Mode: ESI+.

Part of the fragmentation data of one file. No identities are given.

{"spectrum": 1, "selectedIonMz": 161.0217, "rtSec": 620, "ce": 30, "peakList": [[72.0815, 999], [73.0848, 800], [127.1312, 220]]}

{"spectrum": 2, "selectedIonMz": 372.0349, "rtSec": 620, "peakList": [[367.0424, 999], [368.0461, 93], [369.0375, 738], [370.0399, 96]]}

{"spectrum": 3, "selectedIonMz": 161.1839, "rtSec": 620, "peakList": [[160.1809, 999], [161.1840, 86]]}

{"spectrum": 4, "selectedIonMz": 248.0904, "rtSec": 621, "peakList": [[248.0903, 999]]}

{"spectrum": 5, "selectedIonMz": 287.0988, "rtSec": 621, "peakList": [[287.0988, 999]]}

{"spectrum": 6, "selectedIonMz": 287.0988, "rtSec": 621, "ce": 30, "peakList": [[90.9303, 24], [91.8998, 28], [96.0424, 38], [150.1534, 26], [151.9617, 146], [153.9775, 91], [165.9772, 48], [168.9639, 29], [171.1143, 24], [183.9880, 145], [185.0195, 390], [186.9751, 28], [201.0144, 160], [226.0457, 28], [256.0569, 38], [260.0873, 24], [276.1089, 28], [285.0833, 33], [287.0987, 999]]}

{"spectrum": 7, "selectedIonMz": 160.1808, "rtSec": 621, "peakList": [[160.1809, 999]]}

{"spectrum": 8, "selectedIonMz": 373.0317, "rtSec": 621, "peakList": [[367.0424, 999], [368.0463, 91], [369.0376, 752], [370.0399, 97], [371.0335, 245], [373.0314, 51]]}

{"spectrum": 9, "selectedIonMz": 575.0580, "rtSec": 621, "peakList": [[571.0624, 67], [573.0626, 881], [575.0582, 999]]}

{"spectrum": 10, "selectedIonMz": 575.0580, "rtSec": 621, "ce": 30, "peakList": [[63.8944, 39], [252.9424, 34], [261.9998, 37], [263.9950, 62], [292.0096, 34], [294.0055, 53], [305.0219, 45], [321.0167, 47], [321.0363, 285], [323.0318, 573], [339.0471, 53], [341.0428, 98], [367.0421, 393], [369.0106, 33], [369.0374, 790], [380.9679, 38], [424.9576, 70], [470.9631, 56], [483.0467, 59], [529.0526, 234], [575.0580, 999]]}

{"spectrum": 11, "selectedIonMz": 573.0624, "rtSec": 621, "peakList": [[571.0620, 114], [573.0625, 999]]}

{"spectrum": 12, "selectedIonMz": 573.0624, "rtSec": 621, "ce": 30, "peakList": [[235.9837, 42], [250.9472, 55], [261.9996, 74], [289.9945, 50], [292.0098, 96], [303.0261, 50], [319.0208, 62], [321.0146, 42], [321.0364, 931], [323.0321, 54], [339.0471, 135], [367.0420, 999], [369.0372, 85], [369.0390, 65], [422.9610, 83], [468.9673, 51], [481.0518, 44], [527.0562, 125], [573.0623, 738]]}

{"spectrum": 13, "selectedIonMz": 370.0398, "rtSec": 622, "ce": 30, "peakList": [[220.8899, 28], [252.9428, 26], [253.9442, 34], [264.9972, 56], [278.9766, 29], [295.0070, 59], [306.0236, 35], [322.0187, 65], [323.0317, 69], [324.0341, 649], [342.0443, 127], [370.0396, 999]]}

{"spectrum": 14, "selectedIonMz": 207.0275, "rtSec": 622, "peakList": [[207.0276, 999]]}

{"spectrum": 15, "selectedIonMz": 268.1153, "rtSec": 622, "peakList": [[265.1172, 999], [266.1202, 86]]}

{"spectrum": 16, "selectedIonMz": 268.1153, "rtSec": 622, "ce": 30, "peakList": [[106.9916, 35], [121.0070, 82], [122.0071, 34], [133.0070, 47], [134.9861, 105], [135.0226, 33], [135.9702, 35], [135.9864, 42], [145.9908, 59], [146.9914, 42], [146.9942, 29], [147.9701, 81], [148.9707, 35], [148.9729, 33], [163.0174, 295], [164.0203, 232], [165.0331, 255], [165.9808, 50], [166.0354, 226], [177.9988, 35], [180.0154, 31], [181.0279, 244], [182.0299, 271], [222.0618, 33], [234.0620, 109], [237.0730, 100], [249.0729, 211], [268.1147, 999]]}

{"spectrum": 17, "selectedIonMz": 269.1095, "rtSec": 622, "peakList": [[265.1006, 153], [265.1110, 297], [267.1056, 75], [269.1094, 999]]}

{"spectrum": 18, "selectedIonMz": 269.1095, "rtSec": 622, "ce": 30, "peakList": [[108.9889, 49], [120.9888, 32], [123.0046, 157], [132.9888, 43], [133.9727, 39], [135.0045, 78], [136.9837, 150], [137.0201, 67], [137.9675, 42], [147.9884, 124], [149.9677, 180], [162.9992, 55], [165.0150, 717], [167.0306, 640], [167.9781, 99], [178.9940, 60], [181.0096, 45], [182.0413, 32], [183.0255, 602], [185.0409, 33], [193.0209, 41], [194.9889, 41], [198.0125, 31], [223.0566, 63], [235.0565, 102], [238.0673, 117], [250.0674, 225], [269.1096, 999]]}

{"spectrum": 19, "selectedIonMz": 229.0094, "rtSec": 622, "peakList": [[229.0095, 999]]}

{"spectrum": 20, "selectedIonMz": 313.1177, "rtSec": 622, "peakList": [[311.1224, 999], [313.1177, 398]]}

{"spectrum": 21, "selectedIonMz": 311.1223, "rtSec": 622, "peakList": [[311.1223, 999]]}

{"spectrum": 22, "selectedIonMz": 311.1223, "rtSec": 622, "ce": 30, "peakList": [[124.0044, 44], [132.9908, 61], [145.9747, 46], [161.0219, 234], [163.0377, 202], [179.0324, 267], [207.0275, 272], [232.8900, 44], [234.0747, 47], [243.9059, 75], [246.0747, 60], [255.9060, 64], [265.1169, 999], [267.9061, 46], [280.9377, 192], [294.9172, 50]]}

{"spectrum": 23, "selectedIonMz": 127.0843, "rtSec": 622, "peakList": [[126.1279, 999], [127.0843, 122], [127.1312, 83]]}

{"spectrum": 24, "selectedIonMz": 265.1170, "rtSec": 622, "peakList": [[263.1171, 5], [265.1172, 999]]}

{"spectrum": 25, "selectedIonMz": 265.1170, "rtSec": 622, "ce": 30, "peakList": [[104.9961, 36], [119.0116, 121], [128.9959, 38], [129.9799, 45], [131.0115, 66], [132.9907, 129], [133.0271, 57], [143.9954, 118], [145.9747, 153], [159.0063, 50], [161.0219, 798], [163.0376, 634], [163.9852, 36], [175.0011, 55], [179.0325, 502], [219.0638, 67], [231.0637, 102], [234.0746, 125], [246.0746, 244], [263.1013, 33], [265.1169, 999]]}

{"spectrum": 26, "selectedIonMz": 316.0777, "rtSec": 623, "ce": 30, "peakList": [[67.8988, 48], [68.9710, 48], [68.9792, 41], [72.0017, 46], [136.9120, 42], [173.0332, 98], [173.0582, 63], [176.9868, 46], [181.0980, 51], [183.0025, 46], [183.0425, 127], [200.0688, 108], [201.0533, 70], [201.0637, 80], [202.0848, 468], [203.0691, 83], [209.2020, 129], [220.0955, 187], [241.7560, 45], [248.0901, 999], [265.2185, 49]]}

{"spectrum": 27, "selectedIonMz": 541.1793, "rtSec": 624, "peakList": [[541.1793, 999]]}

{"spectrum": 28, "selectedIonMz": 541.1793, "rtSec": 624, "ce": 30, "peakList": [[68.0733, 108], [173.0576, 128], [183.0418, 128], [202.0845, 458], [203.0684, 131], [207.8032, 142], [220.0962, 133], [248.0903, 999], [258.8257, 94], [266.2814, 115], [302.7665, 120], [325.2402, 110], [330.9258, 113], [345.0564, 113], [353.0696, 120]]}

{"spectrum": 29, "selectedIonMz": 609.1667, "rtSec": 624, "peakList": [[609.1667, 999]]}

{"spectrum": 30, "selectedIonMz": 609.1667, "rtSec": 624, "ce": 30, "peakList": [[66.8997, 48], [114.8385, 43], [136.0415, 41], [183.0437, 41], [185.0582, 40], [191.0691, 45], [200.0688, 45], [202.0849, 511], [213.9101, 41], [220.0951, 152], [227.9975, 41], [248.0902, 999], [266.2005, 51], [316.0778, 431], [438.8905, 45], [533.8770, 51], [563.0100, 40], [580.4465, 42]]}

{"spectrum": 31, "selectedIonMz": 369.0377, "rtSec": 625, "peakList": [[366.0402, 18], [367.0427, 46], [369.0380, 999]]}

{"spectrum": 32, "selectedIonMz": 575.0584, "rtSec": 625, "peakList": [[572.0575, 25], [573.0593, 48], [575.0587, 999]]}

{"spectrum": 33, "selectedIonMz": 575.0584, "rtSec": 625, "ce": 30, "peakList": [[251.9446, 60], [276.9765, 60], [278.9922, 63], [290.9920, 72], [293.0078, 118], [321.0360, 52], [322.0344, 197], [323.0320, 72], [340.0449, 311], [341.0424, 74], [367.0421, 55], [368.0399, 999], [369.0375, 180], [424.9575, 70], [460.9782, 48], [470.9632, 229], [483.0471, 52], [529.0528, 292], [575.0585, 898]]}

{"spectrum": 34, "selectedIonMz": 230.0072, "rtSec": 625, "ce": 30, "peakList": [[81.0317, 50], [108.0423, 45], [115.9282, 49], [124.0044, 60], [125.0687, 149], [173.9697, 41], [186.0173, 999], [202.0125, 50], [202.9962, 76], [209.2033, 65], [230.0071, 626]]}

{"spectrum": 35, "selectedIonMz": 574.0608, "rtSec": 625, "peakList": [[572.0588, 85], [574.0607, 999]]}

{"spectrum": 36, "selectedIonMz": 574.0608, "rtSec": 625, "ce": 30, "peakList": [[251.9437, 47], [253.9938, 65], [261.9997, 52], [289.9937, 41], [292.0103, 50], [293.0082, 63], [321.0363, 543], [322.0343, 97], [323.8943, 41], [339.0467, 103], [340.0450, 161], [341.0428, 62], [367.0420, 758], [368.0397, 403], [370.0381, 66], [377.9528, 45], [377.9551, 39], [423.9586, 203], [448.9131, 38], [469.9650, 125], [471.4759, 39], [481.9805, 43], [482.0492, 49], [482.0518, 51], [527.9857, 78], [528.0521, 118], [528.0547, 206], [574.0613, 999]]}

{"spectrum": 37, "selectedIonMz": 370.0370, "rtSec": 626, "peakList": [[367.0427, 176], [368.0405, 999], [370.0363, 470]]}

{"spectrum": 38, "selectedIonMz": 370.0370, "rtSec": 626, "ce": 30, "peakList": [[205.8929, 28], [240.9084, 30], [253.9408, 45], [255.9559, 24], [258.9190, 24], [264.9969, 38], [268.9879, 37], [271.9506, 28], [278.9722, 38], [278.9762, 23], [280.9875, 32], [292.9876, 59], [295.0030, 62], [295.0053, 27], [295.0074, 41], [304.0088, 35], [322.0165, 42], [322.0184, 34], [323.0024, 24], [323.0322, 39], [324.0297, 103], [324.0317, 220], [324.0339, 379], [340.0300, 35], [342.0411, 275], [342.0444, 64], [370.0365, 999], [370.0394, 610]]}

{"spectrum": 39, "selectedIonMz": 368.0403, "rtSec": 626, "peakList": [[366.0400, 31], [368.0404, 999]]}

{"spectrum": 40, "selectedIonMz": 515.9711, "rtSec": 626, "peakList": [[513.9711, 283], [515.9712, 999]]}

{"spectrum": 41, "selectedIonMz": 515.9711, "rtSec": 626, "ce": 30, "peakList": [[65.0613, 80], [71.0720, 68], [87.8875, 61], [90.1140, 65], [119.8926, 69], [148.8208, 62], [150.9400, 69], [178.8207, 73], [196.8528, 67], [225.2482, 67], [262.0000, 68], [309.9499, 68], [319.0195, 70], [321.0365, 891], [339.0458, 146], [340.0455, 115], [342.0416, 126], [346.1842, 65], [352.1663, 67], [367.0417, 999], [367.8429, 76], [368.0394, 246], [369.0378, 90], [370.0360, 200], [458.1626, 72], [458.7916, 71], [469.9625, 230], [515.9694, 844]]}

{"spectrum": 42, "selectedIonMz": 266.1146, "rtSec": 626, "peakList": [[265.1172, 719], [266.1150, 999]]}

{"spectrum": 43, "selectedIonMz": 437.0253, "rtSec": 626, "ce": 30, "peakList": [[270.9536, 49], [271.9852, 61], [303.0065, 107], [321.0169, 58], [322.0017, 51], [325.1366, 46], [339.0267, 74], [341.0427, 402], [356.4078, 41], [369.0379, 999]]}

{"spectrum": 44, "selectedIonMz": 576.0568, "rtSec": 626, "peakList": [[573.0590, 27], [574.0607, 100], [576.0568, 999]]}

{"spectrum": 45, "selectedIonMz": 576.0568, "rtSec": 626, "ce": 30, "peakList": [[271.9849, 54], [303.0058, 88], [321.0166, 75], [322.0006, 43], [323.0320, 65], [339.0270, 64], [341.0429, 422], [368.0406, 63], [369.0378, 999], [403.8871, 69], [425.9566, 40], [471.9610, 537], [484.0453, 84], [530.0508, 316], [576.0568, 869]]}

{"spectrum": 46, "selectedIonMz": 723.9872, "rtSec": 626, "peakList": [[722.9890, 461], [723.9873, 999]]}

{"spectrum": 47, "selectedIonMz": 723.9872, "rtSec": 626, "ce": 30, "peakList": [[102.9518, 41], [212.9369, 50], [265.1973, 43], [293.0078, 49], [305.0078, 50], [322.0342, 163], [340.0455, 275], [368.0398, 999], [369.0370, 124], [380.4202, 44], [391.9048, 41], [470.9634, 79], [507.8122, 47], [516.9684, 434], [575.0598, 95], [677.9808, 60], [683.2878, 59]]}

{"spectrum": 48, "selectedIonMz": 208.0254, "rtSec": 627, "peakList": [[207.0275, 217], [208.0254, 999]]}

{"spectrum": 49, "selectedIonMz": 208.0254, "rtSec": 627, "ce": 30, "peakList": [[92.9624, 83], [105.9939, 50], [106.9779, 61], [124.0043, 999], [124.9883, 62], [134.9725, 40], [142.0147, 43], [160.0042, 50], [164.0354, 90], [177.0446, 85], [180.0302, 605], [206.0714, 65], [208.0252, 155]]}

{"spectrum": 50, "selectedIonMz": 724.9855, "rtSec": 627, "peakList": [[722.9886, 259], [724.9853, 999]]}

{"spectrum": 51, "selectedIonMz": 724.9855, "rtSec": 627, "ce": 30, "peakList": [[209.2019, 80], [303.0049, 51], [303.0066, 42], [321.0170, 48], [322.0005, 50], [323.0316, 188], [337.0117, 53], [339.0273, 86], [341.0432, 268], [368.0399, 117], [369.0380, 999], [370.0356, 102], [471.9570, 44], [471.9611, 147], [516.9680, 67], [517.9667, 678], [576.0562, 142]]}
